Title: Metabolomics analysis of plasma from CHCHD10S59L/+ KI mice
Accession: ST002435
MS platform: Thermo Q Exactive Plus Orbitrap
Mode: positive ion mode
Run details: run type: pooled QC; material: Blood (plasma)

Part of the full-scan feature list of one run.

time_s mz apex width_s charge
75 342.265 8.8e5 4 -
75 162.076 7.8e5 7 -
75 299.260 3.1e6 3 1
75 262.225 2.9e6 3 -
75 414.323 2.0e6 3 -
75 319.285 1.1e6 3 -
75 353.105 1.0e6 1 -
75 682.446 1.0e6 2 -
75 300.254 8.2e5 4 -
75 235.133 8.1e5 7 -
75 269.175 7.5e5 3 -
75 252.079 2.3e6 3 -
75 350.306 2.1e6 4 -
75 179.180 1.0e6 6 -
75 397.296 1.0e6 2 -
75 461.275 8.7e5 2 -
75 106.074 8.6e5 7 -
75 221.118 6.6e5 6 -
76 139.112 3.0e6 7 -
76 459.278 2.4e6 3 -
76 247.101 2.2e6 3 -
76 254.103 1.4e6 4 -
76 607.505 1.2e6 3 -
76 591.511 1.1e6 2 -
76 512.417 1.0e6 3 -
76 326.270 9.8e5 4 -
76 408.172 8.7e5 3 -
76 219.138 7.1e5 5 -
76 151.097 6.6e5 3 -
76 253.217 1.7e6 3 -
76 234.230 1.6e6 3 -
76 593.527 1.1e6 2 -
76 408.369 1.0e6 2 -
76 316.226 9.7e5 2 -
76 160.097 7.4e5 7 -
76 289.181 6.6e5 6 -
76 357.145 5.9e5 2 -
76 116.053 5.5e5 3 -
76 375.156 2.8e6 3 -
76 291.254 1.8e6 2 -
76 332.221 1.6e6 4 -
76 249.106 1.5e6 4 -
76 266.249 1.4e6 3 -
76 300.290 1.4e6 3 -
76 219.211 1.4e6 4 -
76 235.206 1.2e6 3 -
76 247.206 1.2e6 4 -
76 437.411 1.1e6 3 -
76 158.154 1.1e6 5 -
76 347.186 1.1e6 8 -
76 271.228 1.1e6 3 -
76 224.084 1.0e6 3 -
76 209.055 9.5e5 2 -
76 308.280 7.7e5 2 -
76 217.196 7.4e5 2 -
76 249.222 6.8e5 5 -
76 163.076 6.2e5 5 -
76 327.302 5.7e5 1 -
76 122.105 5.5e5 2 -
76 256.228 3.2e6 3 -
76 207.058 2.9e6 3 -
76 294.128 2.2e6 3 -
76 265.217 1.4e6 3 -
76 267.160 1.0e6 5 -
76 378.162 9.9e5 2 -
76 306.243 9.5e5 3 -
76 322.159 7.7e5 2 -
76 291.157 7.5e5 2 -
76 355.191 7.4e5 3 -
76 235.170 6.8e5 5 -
76 264.234 6.8e5 3 -
76 438.214 6.1e5 3 -
76 217.123 5.5e5 4 -
77 380.338 2.6e6 2 1
77 348.151 1.0e6 2 -
77 225.222 8.2e5 3 -
77 363.311 2.1e6 3 -
77 191.180 1.5e6 6 -
77 298.238 1.2e6 3 -
77 252.233 5.6e5 4 -
77 441.322 5.2e5 1 -
77 237.185 2.7e6 3 -
77 480.279 2.0e6 2 -
77 498.290 2.0e6 2 -
77 253.144 1.8e6 5 -
77 209.073 1.3e6 3 -
77 219.175 1.1e6 3 -
77 271.155 1.1e6 4 -
77 251.129 8.7e5 4 -
77 307.239 7.8e5 3 -
77 172.170 6.2e5 2 -
77 368.281 6.0e5 1 -
77 233.154 5.3e5 6 -
78 251.103 3.4e6 3 -
78 268.264 2.3e6 3 -
78 272.259 1.3e6 5 -
78 174.055 8.3e5 3 -
78 362.167 8.0e5 2 -
78 221.154 7.5e5 7 -
78 239.128 6.0e5 3 -
